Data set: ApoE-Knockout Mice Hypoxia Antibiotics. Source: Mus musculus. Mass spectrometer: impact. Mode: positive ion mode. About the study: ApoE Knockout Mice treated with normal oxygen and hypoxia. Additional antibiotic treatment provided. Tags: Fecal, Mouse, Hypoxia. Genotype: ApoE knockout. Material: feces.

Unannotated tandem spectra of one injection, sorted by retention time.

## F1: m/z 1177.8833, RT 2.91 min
large, above 30% of base peak:
357.2783
medium, 10-30%:
391.2839	375.2879	373.2711	358.2837
small, below 10%:
393.2918	392.2884	392.2515	389.2741	376.2903	374.2755	371.2531	359.2850	356.2630	355.2607	339.2686	303.1678	272.2592	243.2132	229.1955	184.0677	149.1310

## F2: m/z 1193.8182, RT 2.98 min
large, above 30% of base peak:
413.2667
medium, 10-30%:
803.5400	414.2691
small, below 10%:
805.5425	804.5439	432.2830	431.2753	415.2740	411.2492	391.2875

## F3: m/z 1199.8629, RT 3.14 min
large, above 30% of base peak:
415.2816	413.2651
medium, 10-30%:
416.2856	414.2680
small, below 10%:
808.5684	807.5704	806.5618	805.5460	434.2865	433.2930	431.2770	417.2898	415.1668	412.2506	411.3359	411.2489	410.3177	392.2891	391.2838	358.2849	357.2784	184.0774

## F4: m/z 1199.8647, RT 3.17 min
large, above 30% of base peak:
415.2828
medium, 10-30%:
807.5723	433.2926	416.2856
small, below 10%:
809.5773	808.5752	434.2952	417.2865	357.2794

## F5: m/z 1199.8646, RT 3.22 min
large, above 30% of base peak:
415.2825
medium, 10-30%:
807.5714	433.2926	416.2853
small, below 10%:
809.5780	808.5749	434.2953	417.2887	414.2711	413.2659	357.2778

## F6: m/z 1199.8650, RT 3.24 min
large, above 30% of base peak:
415.2825
medium, 10-30%:
807.5722	433.2924	416.2859	413.2660
small, below 10%:
809.5784	808.5763	434.2949	417.2878	414.2690	357.2795

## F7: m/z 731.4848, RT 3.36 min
large, above 30% of base peak:
339.1938	321.1827
medium, 10-30%:
340.1962	322.1865
small, below 10%:
416.2823	415.2821	414.2719	413.2638	362.2094	358.2914	357.2016	341.1992	338.2415	337.2313	337.1758	323.1888	321.3595	321.0804	288.2877	184.0802	153.0959	135.1159

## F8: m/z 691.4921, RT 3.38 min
large, above 30% of base peak:
357.2787	282.2788
medium, 10-30%:
358.2808	339.2679	283.2816	253.1951	215.1807
small, below 10%:
359.2845	321.2559	300.2901	299.2008	275.2002	252.2689	247.1689	243.2097	229.1966	221.1550	211.1469	195.1398	189.1633	181.1248	133.1029

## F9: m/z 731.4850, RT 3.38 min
large, above 30% of base peak:
339.1931	321.1831
medium, 10-30%:
415.2827	340.1970	322.1865
small, below 10%:
729.4619	433.2968	413.2658	358.2148	357.2785	357.2036	341.2090	340.2530	339.2504	339.1142	337.2316	337.1913	337.1054	315.1966	252.2625	177.0606	149.1352

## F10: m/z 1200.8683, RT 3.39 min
large, above 30% of base peak:
415.2820
medium, 10-30%:
807.5705	433.2918	416.2852
small, below 10%:
809.5785	808.5767	456.3073	435.2962	434.2947	417.2888	414.2705	413.2636

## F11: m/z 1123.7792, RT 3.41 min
large, above 30% of base peak:
339.1940
medium, 10-30%:
415.2808	340.1957	321.1820
small, below 10%:
731.4831	518.3224	516.2888	480.2820	434.2922	433.2888	416.2894	414.2701	413.2652	357.2050	341.0728	339.1336	337.1852	323.1861	322.1881	186.0769	125.0962	109.1030

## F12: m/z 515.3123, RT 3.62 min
large, above 30% of base peak:
459.2482
medium, 10-30%:
460.2505	313.2746	146.9820	104.1069
small, below 10%:
513.4396	485.7744	478.3238	478.2509	467.3210	415.2227	407.2904	314.2786	313.2273	277.1705	258.1510	239.2340	184.0753	164.9932	105.1089	89.0588	86.0941

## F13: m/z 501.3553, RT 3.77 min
large, above 30% of base peak:
501.3549	443.2526	184.0733
medium, 10-30%:
445.2692	444.2610	186.0797	185.0778	104.1072
small, below 10%:
499.3463	498.3566	483.3424	453.2477	443.1800	258.1085	249.1412	177.1465	150.1047	146.9808	105.1121	105.0724	98.9843	95.0887

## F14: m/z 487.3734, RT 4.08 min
large, above 30% of base peak:
487.3755
medium, 10-30%:
176.9879
small, below 10%:
361.1835	345.1525	342.3097	325.1800	323.2593	285.1306	238.0985	236.8832	202.1770	202.0552	189.1317	181.0770	176.1275	171.0872	169.1134	159.1193	149.0744	144.0911	122.0282	121.0622

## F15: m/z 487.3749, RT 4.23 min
large, above 30% of base peak:
487.3733
medium, 10-30%:
343.3062
small, below 10%:
433.2099	421.2605	398.2816	367.1823	343.1908	341.3077	339.1705	327.2684	294.2686	265.2185	261.1373	243.1571	211.1512	185.1653	185.1416	181.9923	159.1218	140.0774	137.1257	115.0733

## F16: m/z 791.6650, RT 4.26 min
large, above 30% of base peak:
425.3393	407.3266	184.0740
medium, 10-30%:
426.3463	408.3298	185.0778
small, below 10%:
789.6060	788.6146	546.3430	524.3550	495.3481	437.2723	409.3385	341.3110	310.3035	237.0979	229.1503	186.0763	140.0703	124.9972	104.1018	98.9744

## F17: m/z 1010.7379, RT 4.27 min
large, above 30% of base peak:
547.3538	546.3528	487.2784
medium, 10-30%:
525.3700	524.3650	488.2847	184.0728	104.1065
small, below 10%:
563.2509	554.2649	549.3588	548.3487	546.4819	546.2554	527.3931	526.3758	507.3540	480.2724	447.3010	341.3012	196.0571	86.0958

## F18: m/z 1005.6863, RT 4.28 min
large, above 30% of base peak:
525.3728	524.3705	184.0746
medium, 10-30%:
546.3513	487.2812	104.1072
small, below 10%:
685.2819	547.3656	547.3339	527.3975	526.3734	525.2949	525.2776	524.2643	506.3656	506.2916	488.2871	434.7358	366.1621	341.3034	105.1132	63.9235

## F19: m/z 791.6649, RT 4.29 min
large, above 30% of base peak:
425.3388	407.3275	184.0739
medium, 10-30%:
408.3331	185.0768
small, below 10%:
546.3430	525.3964	524.3652	487.2740	472.7989	448.3523	426.3387	415.6919	407.1893	386.3493	385.3356	350.1129	301.9081	275.0666	185.0163	125.0025	120.0805

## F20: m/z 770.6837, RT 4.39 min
large, above 30% of base peak:
386.3481	385.3453
medium, 10-30%:
184.0737	109.0643
small, below 10%:
387.3526	383.2969	368.3394	367.3384	349.2899	325.2914	299.2807	255.2083	241.1940	217.1659	207.2112	205.1981	191.1407	163.1206	109.0469	104.1050	97.1025	97.0639

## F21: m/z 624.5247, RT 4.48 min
large, above 30% of base peak:
622.0287	323.2562
medium, 10-30%:
540.0056	324.2579
small, below 10%:
558.0165	541.0060	477.9910	475.9933	457.9830	455.9857	415.9734	413.9792	393.9699	353.9554	351.9630	333.9485	331.9523	325.2615	311.9495	291.9399	290.9278	269.9386

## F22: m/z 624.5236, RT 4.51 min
large, above 30% of base peak:
622.0284
medium, 10-30%:
540.0067
small, below 10%:
558.0173	541.0073	477.9901	475.9941	457.9817	455.9901	415.9722	413.9741	393.9700	353.9604	351.9623	331.9571	329.9589	324.2584	323.2561	309.9522	290.9266	287.9467	245.9397	125.9916

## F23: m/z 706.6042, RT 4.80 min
large, above 30% of base peak:
322.2717	321.2405
medium, 10-30%:
323.2748	184.0736
small, below 10%:
564.3004	488.7838	407.3201	406.7634	380.1948	325.2005	324.2809	324.2458	322.1698	304.8389	281.1069	233.1497	224.0186	221.1842	215.1405	185.0774	132.0869	95.0886

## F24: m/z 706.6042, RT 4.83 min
large, above 30% of base peak:
322.2710	321.2395	184.0746
medium, 10-30%:
323.2733
small, below 10%:
518.3953	380.3115	325.2758	324.2827	321.3135	319.2998	290.2245	274.0933	221.1191	216.1440	212.1392	210.2003	210.1137	173.0910	163.1487	138.1256	137.1351	105.8742

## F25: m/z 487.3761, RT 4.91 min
large, above 30% of base peak:
487.3697
medium, 10-30%:
485.3579	484.3500
small, below 10%:
484.4326	478.3273	278.1949	244.0660	242.1658	209.0471	205.0760	197.0816	179.1160	165.1234	157.0538	132.9869	102.0570	59.0768

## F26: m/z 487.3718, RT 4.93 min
large, above 30% of base peak:
487.3689
medium, 10-30%:
485.3588
small, below 10%:
413.6646	397.2480	389.3904	370.1775	359.2525	337.2079	321.2775	305.1572	282.2368	229.1915	197.0866	183.1183	175.0590	171.1146	151.0358	140.0696	129.0539	123.1108

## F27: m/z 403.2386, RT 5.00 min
large, above 30% of base peak:
403.2392	374.2010	373.1885	228.1405	213.1153	202.1226	188.1071	174.0909
medium, 10-30%:
388.2106	387.2087	385.3360	360.1779	359.1676	347.1742	346.1626	333.1592	332.1584	240.1435	216.1362	189.1088	187.1008	173.0830

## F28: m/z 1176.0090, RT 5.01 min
large, above 30% of base peak:
425.3388	407.3273
medium, 10-30%:
426.3435	408.3310
small, below 10%:
791.6651	789.1371	628.5049	448.3554	427.3387	426.9033	409.3943	409.3324	408.6936	408.2252	407.4830	407.2712	407.1693	398.2300	347.1928	205.1154	149.8730	86.0995

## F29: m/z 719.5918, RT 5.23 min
large, above 30% of base peak:
335.2551	184.0736
medium, 10-30%:
337.2708	336.2584
small, below 10%:
688.1311	435.2009	407.3260	406.2311	403.2968	347.1962	338.2698	336.3208	333.9719	333.2755	333.2438	299.1222	273.1510	265.2607	264.2740	215.0611	184.0463	89.0644

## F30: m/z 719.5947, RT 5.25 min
large, above 30% of base peak:
336.2587	335.2549	184.0735
medium, 10-30%:
337.2712	331.2166	185.0755
small, below 10%:
717.4295	716.5596	538.5250	407.3191	391.1566	379.1163	364.3469	338.2772	337.2197	333.1392	332.3358	317.0124	284.2677	265.2757	184.0455	109.1031
